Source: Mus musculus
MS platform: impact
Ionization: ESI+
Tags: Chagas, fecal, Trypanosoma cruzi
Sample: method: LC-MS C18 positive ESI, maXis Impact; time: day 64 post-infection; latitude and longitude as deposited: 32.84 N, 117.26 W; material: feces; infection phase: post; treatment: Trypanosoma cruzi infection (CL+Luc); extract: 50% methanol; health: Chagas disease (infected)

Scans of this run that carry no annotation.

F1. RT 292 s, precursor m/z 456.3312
# ≤ 10 %
103.0807 132.0792 351.1887 454.3335
# 10–50 %
131.0752
# > 50 %
389.2538

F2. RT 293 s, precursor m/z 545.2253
# 10–50 %
137.0657 355.2700 356.2683 397.3173 409.1870 411.2245 411.2899 429.2302 430.3073 447.2448 527.2021 543.2864 543.3331
# > 50 %
429.3026

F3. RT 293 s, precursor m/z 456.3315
# ≤ 10 %
180.1074 309.0921 351.1881 369.1959
# 10–50 %
103.0807 131.0751
# > 50 %
389.2542

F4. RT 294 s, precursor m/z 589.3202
# ≤ 10 %
300.1432 346.1940 348.2102 392.2003 406.2140 422.2415 447.2168 468.2415
# 10–50 %
299.1420 421.2387 465.2261 467.2386
# > 50 %
464.2202 466.2350

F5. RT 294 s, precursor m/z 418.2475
# 10–50 %
109.1061 112.0811 132.0174 133.1061 161.1354 181.1382 229.0588 256.1409 353.2047 372.2166 389.2231 397.3108
# > 50 %
302.1460 371.2139

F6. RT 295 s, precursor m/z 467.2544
# ≤ 10 %
126.1325 172.1202
# 10–50 %
86.1018 112.0810 124.1170 160.0827 169.1377 181.1377 209.1333 226.1662 253.1584 273.1665 279.1738
# > 50 %
225.1639

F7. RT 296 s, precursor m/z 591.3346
# ≤ 10 %
300.1460 343.1687 344.1730 348.2102 392.2002 406.2146 468.2435
# 10–50 %
299.1421 421.2390 464.2197 465.2271 467.2395 589.3046
# > 50 %
466.2358

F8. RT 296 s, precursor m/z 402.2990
# 10–50 %
109.1051 121.1055 135.1206 144.1065 147.1225 159.1186 195.1775 199.1525 259.1942 297.2116 325.2013 348.2940 366.3028
# > 50 %
85.0343

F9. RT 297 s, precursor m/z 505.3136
# ≤ 10 %
121.1069 133.1044 355.2651 435.2865 471.3622 503.2943
# 10–50 %
434.2831
# > 50 %
433.2798

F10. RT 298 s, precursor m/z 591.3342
# ≤ 10 %
406.2142
# 10–50 %
180.1055 287.1631 299.1436 344.1757 421.2378 464.2205 465.2250 467.2406 468.2478 469.2571 589.3035
# > 50 %
343.1690 466.2347

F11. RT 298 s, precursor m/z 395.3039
# 10–50 %
151.0802 161.1004 175.0792 175.1162 185.1008 245.1936 255.1792 360.2583
# > 50 %
147.0853 163.0792 273.1891 330.2459 359.2724 377.2832

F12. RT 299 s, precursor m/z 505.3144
# ≤ 10 %
119.0902
# 10–50 %
159.1219 161.1361 184.0649 189.1313 200.0952 228.0928 295.1725 313.1809 434.2821 447.2931 503.3027 503.3492
# > 50 %
433.2796

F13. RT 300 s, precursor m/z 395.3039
# 10–50 %
70.0712 161.1002 175.1164 227.1832 360.2594
# > 50 %
147.0853 151.0802 163.0798 175.0797 245.1937 273.1886 330.2460 359.2722 377.2823

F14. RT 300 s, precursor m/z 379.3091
# 10–50 %
72.0865 93.0756 95.0911 109.1064 135.0845 147.0857 147.1219 194.1212 245.1921 255.1768 273.1878
# > 50 %
344.2610 361.2880 362.2722

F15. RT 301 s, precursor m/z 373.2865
# ≤ 10 %
107.0901 119.0900 133.1060 135.1221 145.1058 149.1380 173.1372 213.1682
# 10–50 %
147.1215 159.1215 161.1360 229.0549 355.2669
# > 50 %
228.0515

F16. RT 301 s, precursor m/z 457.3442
# ≤ 10 %
121.1061 145.1064 189.1331 201.1286 245.1579 337.1222 387.2383 390.2617
# 10–50 %
131.0766 147.1211 150.1046 203.1469
# > 50 %
149.1004 389.2552

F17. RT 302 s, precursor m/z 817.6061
# ≤ 10 %
159.1216 337.2558 357.2725 391.2872
# 10–50 %
356.2696 374.2802
# > 50 %
355.2663 373.2767

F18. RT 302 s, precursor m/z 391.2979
# 10–50 %
133.1064 135.1219 145.1061 147.1215 149.1376 161.1370 173.1368 195.1419 199.1520 213.1678 337.2561 356.2696
# > 50 %
159.1216 355.2660

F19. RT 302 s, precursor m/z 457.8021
# ≤ 10 %
117.0951 173.1382 277.2231 429.2332 431.2658
# 10–50 %
131.0776 133.1052 159.1215 355.2670 427.1955 445.2089 447.2468
# > 50 %
149.1013 389.2525

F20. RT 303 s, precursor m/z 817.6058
# ≤ 10 %
159.1215 357.2723 391.2867
# 10–50 %
337.2555 356.2693 374.2798
# > 50 %
355.2661 373.2765

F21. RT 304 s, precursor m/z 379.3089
# 10–50 %
147.0851 151.0802 161.1007 163.0801 175.0799 175.1156 203.1105 245.1940 255.1776 273.1884 345.2646 362.2908
# > 50 %
344.2612 361.2880

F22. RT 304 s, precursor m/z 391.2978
# 10–50 %
119.0908 121.1062 133.1063 135.1215 145.1061 147.1213 161.1367 173.1368 199.1525 213.1680 337.2552 356.2696
# > 50 %
159.1216 355.2658

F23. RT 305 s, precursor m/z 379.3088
# 10–50 %
147.0851 151.0798 161.1006 163.0799 175.0799 175.1160 227.1831 245.1936 255.1782 273.1886 345.2646 362.2903
# > 50 %
344.2612 361.2879

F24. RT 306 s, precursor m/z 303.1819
# ≤ 10 %
95.0905 148.0787 229.1367
# 10–50 %
166.0913 180.1053 206.1200 215.1228 224.1288 226.1277 228.1294 230.1443 233.1332 244.1557
# > 50 %
243.1528

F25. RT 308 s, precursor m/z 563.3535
# ≤ 10 %
379.2512 384.2208 545.3458
# 10–50 %
85.0340 121.1063 126.0261 135.1228 144.1068 277.2197 355.2666 437.3403 439.3284 561.3344
# > 50 %
438.3245

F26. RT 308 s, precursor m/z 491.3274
# 10–50 %
84.0865 128.0753 128.1115 130.0910 183.1901 210.1526 259.1370 327.1971 404.2319 405.2397 428.2842 474.3067
# > 50 %
255.1740 473.3040

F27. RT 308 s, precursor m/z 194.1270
# ≤ 10 %
91.0600 105.0739 106.0706 107.0538 115.0593 117.0756 118.0695 119.0772 132.0855 153.1157
# 10–50 %
92.0551 134.1015 135.0494
# > 50 %
152.1116

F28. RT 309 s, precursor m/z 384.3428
# ≤ 10 %
105.0759 121.1056 135.1216 149.1366 330.2790
# 10–50 %
72.0872 81.0753 95.0905 159.1227 161.1382 349.2946 365.3159 366.3256
# > 50 %
348.2924

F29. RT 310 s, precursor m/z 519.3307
# ≤ 10 %
188.0757 197.1138 197.1337 215.1229 227.1573 310.1846 328.2065 449.3011 517.3466
# 10–50 %
448.2977
# > 50 %
447.2950

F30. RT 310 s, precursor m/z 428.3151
# 10–50 %
93.0748 107.0908 119.0902 133.1051 135.1213 137.1010 147.1205 159.1207 213.1675 231.1785 351.2188
# > 50 %
85.0343 121.1068 249.1896

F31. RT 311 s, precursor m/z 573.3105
# ≤ 10 %
120.0852 154.0542 172.0996 239.1423 267.1400 312.1672 458.2309 571.3251
# 10–50 %
116.0756 170.0843 263.1423 284.1716 311.1642
# > 50 %
283.1688

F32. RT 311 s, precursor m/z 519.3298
# ≤ 10 %
449.3007 517.3494
# 10–50 %
448.2988
# > 50 %
447.2950

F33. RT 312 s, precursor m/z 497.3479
# ≤ 10 %
117.0961 132.0787 133.1050 150.1050 171.1068 175.1153 190.1359 201.1665 203.1452 275.2026
# 10–50 %
103.0802 189.1308
# > 50 %
131.0750 149.1009

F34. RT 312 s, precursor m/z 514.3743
# ≤ 10 %
112.1168 117.0961 132.0775 146.1012 175.1371 189.1175 260.1885 288.1821
# 10–50 %
103.0805 259.1846 287.1792
# > 50 %
131.0750 447.2957

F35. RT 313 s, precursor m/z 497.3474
# ≤ 10 %
117.0955 132.0796 159.1208 175.1182 203.1472
# 10–50 %
103.0806 149.1002 189.1326
# > 50 %
131.0752

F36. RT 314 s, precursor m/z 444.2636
# ≤ 10 %
94.0706 120.0856 235.1478 252.1823 279.1740 400.2263
# 10–50 %
122.0650 124.0808 139.0992 140.1115 207.1532 251.1792 253.1946
# > 50 %
138.0960

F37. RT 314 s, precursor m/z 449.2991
# ≤ 10 %
138.0965 139.0997 141.1156 145.1059 159.1217 254.1985 429.2318
# 10–50 %
125.0830 253.1955 355.2660 446.2652 447.2460
# > 50 %
124.0805 140.1118

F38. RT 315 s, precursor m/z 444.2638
# ≤ 10 %
94.0704 120.0848 139.0993 235.1484 252.1825 253.1951 279.1738 400.2263
# 10–50 %
122.0651 124.0804 140.1114 207.1526 251.1784
# > 50 %
138.0961

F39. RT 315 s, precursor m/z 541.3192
# ≤ 10 %
140.1113 427.2471
# 10–50 %
116.0751 120.0859 131.0754 207.1516 235.1469 252.1818 263.1418 279.1726 398.2448 426.2414
# > 50 %
138.0961 251.1792

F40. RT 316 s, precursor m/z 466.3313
# ≤ 10 %
124.0517 149.0654 163.0804 269.1920 278.2238 287.2076 408.2495
# 10–50 %
144.1058 277.2204 306.2177 407.2457
# > 50 %
85.0341 123.0489 305.2153

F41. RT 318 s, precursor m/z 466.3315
# ≤ 10 %
95.0908 124.0523 137.0640 287.2021 408.2495
# 10–50 %
144.1070 163.0804 277.2201 306.2167 337.2251 407.2455
# > 50 %
85.0344 123.0486 305.2145

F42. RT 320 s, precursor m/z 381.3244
# 10–50 %
135.0848 149.1006 175.1148 177.0961 247.2096 257.1927 275.2041 292.2310 347.2802 364.3075
# > 50 %
151.0794 163.0802 346.2762 363.3036

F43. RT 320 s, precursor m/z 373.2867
# 10–50 %
107.0894 109.1062 119.0905 121.1058 133.1065 135.1222 145.1056 147.1209 161.1376 173.1369 199.1513 213.1672
# > 50 %
159.1207 355.2665

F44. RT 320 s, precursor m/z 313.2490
# 10–50 %
93.0764 95.0909 105.0751 107.0900 109.1065 119.0903 121.1067 133.1049 153.1342 161.1368 163.1166 165.1307 277.2211
# > 50 %
141.1331

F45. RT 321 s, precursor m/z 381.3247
# 10–50 %
135.0850 149.1008 165.0951 175.1163 247.2085 257.1928 275.2047 292.2293 347.2812 364.3070
# > 50 %
151.0795 163.0797 346.2772 363.3036

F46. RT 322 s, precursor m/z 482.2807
# 10–50 %
86.1021 158.1007 160.0807 169.1375 177.1146 188.1479 245.1683 290.1974 317.1832 336.1955
# > 50 %
176.1114 289.1943 335.1922 353.2025

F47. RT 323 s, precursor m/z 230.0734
# 10–50 %
117.0756 129.0744 155.0551 171.0304
# > 50 %
128.0667 145.0692 161.0466 189.0418 215.0441

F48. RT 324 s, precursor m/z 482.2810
# ≤ 10 %
136.0795 158.0996 169.1369 169.1751 176.1112 241.1586 318.1850
# 10–50 %
289.1942 317.1824 336.1949 354.2079
# > 50 %
335.1924 353.2031

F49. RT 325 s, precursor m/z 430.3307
# ≤ 10 %
123.1213 147.1213 159.1212 353.2325
# 10–50 %
109.1057 135.1223 144.1063 205.1983 223.2097 251.2020 287.2242 325.2420 413.3087
# > 50 %
85.0340

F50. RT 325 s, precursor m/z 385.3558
# ≤ 10 %
72.0870 83.0918 95.0915 105.0778 109.1061 121.1056 133.1063 332.2957
# 10–50 %
135.1206 351.3102 368.3341 383.2421
# > 50 %
350.3080 367.3353

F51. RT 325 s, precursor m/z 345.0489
# ≤ 10 %
91.0595 93.0748 107.0913 121.1046 149.1020 242.0487 301.0295
# 10–50 %
95.0912 241.2399 258.0083 300.0385
# > 50 %
240.2368 241.0466 299.0336

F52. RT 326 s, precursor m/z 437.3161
# ≤ 10 %
97.1063 275.2116 419.2934
# 10–50 %
125.1011 205.1833 268.2133 277.2040 321.2196 335.1909 339.2308 353.2031
# > 50 %
204.1789 267.2102 276.1993

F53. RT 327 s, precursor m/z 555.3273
# 10–50 %
119.0909 122.0316 133.1060 164.0429 183.0703 189.1679 274.1143 277.0938 334.2124 378.2674
# > 50 %
85.0342 130.0917 144.1074 333.2090

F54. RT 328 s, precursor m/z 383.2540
# 10–50 %
95.0916 105.0749 109.1072 126.0960 133.1078 145.1098 151.0796 163.0804 347.2821 367.3358 381.3046
# > 50 %
346.2780 350.3087 363.3042

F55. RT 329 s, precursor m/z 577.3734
# ≤ 10 %
289.1931 507.3445
# 10–50 %
506.3396
# > 50 %
505.3358

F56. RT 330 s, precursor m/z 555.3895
# ≤ 10 %
117.0962 130.0935 132.0780 166.0916 175.1373 277.0923 333.2082 456.3194 511.3444 523.3572 541.3690
# 10–50 %
103.0798 455.3160
# > 50 %
131.0751

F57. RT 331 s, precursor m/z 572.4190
# ≤ 10 %
117.0953 132.0787 175.1371 189.1171 471.2792
# 10–50 %
103.0803
# > 50 %
131.0752 505.3356

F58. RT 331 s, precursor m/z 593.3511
# ≤ 10 %
124.0805 469.2542
# 10–50 %
181.1091 304.1764 343.1682 344.1742 468.2510
# > 50 %
180.1061 303.1735

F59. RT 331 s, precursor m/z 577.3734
# ≤ 10 %
507.3394
# 10–50 %
506.3393
# > 50 %
505.3358

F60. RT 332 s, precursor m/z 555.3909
# ≤ 10 %
117.0962 166.0903 180.1067 189.1130 213.1618 277.0930 456.3204
# 10–50 %
103.0808 132.0786 455.3163
# > 50 %
131.0749

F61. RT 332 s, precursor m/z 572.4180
# ≤ 10 %
117.0969 132.0783 175.1370 189.1151
# 10–50 %
103.0801 505.3365
# > 50 %
131.0750

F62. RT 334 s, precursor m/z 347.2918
# 10–50 %
107.0904 123.1219 145.1054 147.1223 161.1382 180.1069 243.2125
# > 50 %
81.0760 95.0910 109.1064 121.1063 135.1212 261.2259 279.2355

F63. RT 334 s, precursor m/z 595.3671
# ≤ 10 %
124.0805 304.1768 343.1682 344.1749 468.2513 470.2668
# 10–50 %
181.1093 303.1737
# > 50 %
180.1063

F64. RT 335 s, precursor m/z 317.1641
# ≤ 10 %
97.1068 107.0918 109.1066 124.0805 133.1070 161.1366 224.0627
# 10–50 %
95.0908 138.0961 222.0484 240.0585 242.0737 258.0680
# > 50 %
180.1061

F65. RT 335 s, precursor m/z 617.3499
# ≤ 10 %
146.0618 180.1071 190.0871 203.0897 281.1665 326.1589 327.1689 490.2329
# 10–50 %
314.1589 315.1709 615.3154
# > 50 %
202.0876 313.1554 325.1551

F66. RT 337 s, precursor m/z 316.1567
# 10–50 %
83.0913 95.0911 105.0747 109.1066 121.1056 133.1079 135.1219 137.0652 149.1379 222.0476 224.0636 240.0566 242.0750
# > 50 %
180.1065

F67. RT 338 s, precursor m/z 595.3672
# ≤ 10 %
304.1765 305.1884 470.2670
# 10–50 %
181.1093 303.1736
# > 50 %
180.1061

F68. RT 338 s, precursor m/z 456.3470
# 10–50 %
121.1059 135.1217 144.1062 147.1210 149.1370 161.1369 189.1325 259.2085 278.2239 361.2401 379.2516
# > 50 %
85.0345 149.1005 277.2193

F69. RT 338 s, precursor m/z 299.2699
# 10–50 %
93.0747 97.1065 107.0906 119.0901 147.1203 149.1376 161.1374
# > 50 %
81.0755 83.0912 95.0911 109.1068 121.1058 133.1066 135.1208

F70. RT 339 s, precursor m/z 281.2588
# 10–50 %
83.0916 93.0750 97.1067 107.0899 123.1219 135.1219 161.1370
# > 50 %
81.0755 95.0908 109.1061 119.0905 121.1065 133.1062 147.1219

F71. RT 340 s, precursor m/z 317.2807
# 10–50 %
83.0912 97.1067 119.0909 149.1369 161.1378 249.1877
# > 50 %
81.0762 95.0907 107.0904 109.1064 121.1059 133.1061 135.1211 147.1216

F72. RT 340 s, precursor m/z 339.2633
# ≤ 10 %
81.0750 95.0900 119.0909 124.0795 147.1219 230.0481 240.0575 264.0187
# 10–50 %
180.1058 224.0635 229.0551 242.0734 282.0339
# > 50 %
228.0520

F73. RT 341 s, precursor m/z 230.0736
# ≤ 10 %
147.0311 156.0862 170.0628 184.0800 197.0871 203.0411 204.0343 215.0448
# 10–50 %
130.0347 158.0648 169.0567 174.0416 202.0735
# > 50 %
202.0362

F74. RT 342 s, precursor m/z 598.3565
# ≤ 10 %
146.0652 163.0627 191.0575 304.1773 305.1881 337.2558 462.2690 470.2671
# 10–50 %
181.1082 190.0544 208.0642 303.1732
# > 50 %
162.0595 180.1062

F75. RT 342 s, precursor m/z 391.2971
# 10–50 %
133.1053 145.1061 147.1219 159.1216 161.1380 199.1522 201.1671 213.1677 215.1834 309.2611 337.2566 373.2778
# > 50 %
327.2715 355.2661

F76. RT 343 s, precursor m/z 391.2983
# 10–50 %
107.0910 133.1058 145.1057 147.1216 161.1371 199.1519 201.1673 215.1828 309.2614 327.2710 337.2564 373.2766
# > 50 %
159.1212 355.2664

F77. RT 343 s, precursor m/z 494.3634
# ≤ 10 %
124.0526 137.0642 149.0643 149.1016 163.0785 436.2775 449.2581
# 10–50 %
85.0340 144.1060 305.2503 334.2501 435.2760
# > 50 %
123.0490 333.2454

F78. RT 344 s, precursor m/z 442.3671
# ≤ 10 %
95.0916 97.1058 107.0912 109.1070 121.1065 123.1214 135.1217 147.1220 189.1319 245.2317 263.2405
# 10–50 %
144.1069 149.1004
# > 50 %
85.0340

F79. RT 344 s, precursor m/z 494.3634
# ≤ 10 %
163.0795 165.0972 189.1319 306.2544 413.2675 436.2814
# 10–50 %
144.1056 149.1001 305.2510 334.2485 435.2761
# > 50 %
85.0345 123.0491 333.2451

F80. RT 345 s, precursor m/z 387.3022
# 10–50 %
119.0903 133.1062 135.1210 145.1060 149.1374 173.1364 177.1322 199.1524 213.1676 337.2555
# > 50 %
147.1216 159.1217 161.1376 369.2819

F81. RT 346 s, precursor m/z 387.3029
# 10–50 %
105.0751 119.0898 121.1068 135.1215 145.1055 173.1366 175.1528 199.1524 213.1673
# > 50 %
133.1058 147.1215 159.1212 161.1369 369.2811

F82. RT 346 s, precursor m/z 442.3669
# 10–50 %
95.0905 109.1066 121.1053 135.1219 144.1074 145.1042 147.1213 159.1218 161.1376 189.1307 203.1485 381.2801
# > 50 %
85.0338 149.1005

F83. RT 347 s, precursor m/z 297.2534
# 10–50 %
79.0603 91.0597 105.0745 135.1223 145.1061 161.1376 209.1579
# > 50 %
81.0756 93.0753 95.0903 107.0908 109.1065 121.1059 279.2368

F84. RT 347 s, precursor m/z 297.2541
# 10–50 %
67.0604 91.0591 107.0904 121.1055 133.1047 147.1211 161.1376 261.2256 279.2349
# > 50 %
81.0756 93.0752 95.0912 109.1060 135.1210

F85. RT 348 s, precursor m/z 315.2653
# 10–50 %
93.0750 107.0904 119.0905 123.1215 133.1057 135.1218 147.1214 161.1372 261.2248 279.2357
# > 50 %
81.0760 95.0909 109.1061 121.1062

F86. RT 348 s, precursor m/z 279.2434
# 10–50 %
67.0606 79.0596 93.0751 105.0756 107.0908 119.0906 121.1062 123.1232 133.1055 135.1220 147.1209
# > 50 %
81.0753 95.0907 109.1060

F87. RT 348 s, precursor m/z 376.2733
# 10–50 %
125.0764 135.1218 147.1204 149.1373 161.1380 208.1486 218.1301 275.1786 293.1891 303.1947 357.2815
# > 50 %
209.1320 292.2047 302.1896

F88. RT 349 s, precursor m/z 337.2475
# ≤ 10 %
79.0582 95.0921 133.1044 145.1038 159.1190 163.1154 165.0219 213.0753 225.0892
# 10–50 %
283.0634
# > 50 %
335.2216

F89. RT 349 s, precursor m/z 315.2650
# 10–50 %
93.0754 97.1058 107.0909 123.1217 133.1059 135.1213 147.1216 149.1370 161.1371 261.2248
# > 50 %
81.0756 95.0910 109.1062 121.1058

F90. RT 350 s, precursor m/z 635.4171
# ≤ 10 %
131.0745 337.2350 565.3848
# 10–50 %
564.3803
# > 50 %
563.3770

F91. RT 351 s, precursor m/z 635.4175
# ≤ 10 %
565.3815
# 10–50 %
564.3802
# > 50 %
563.3770
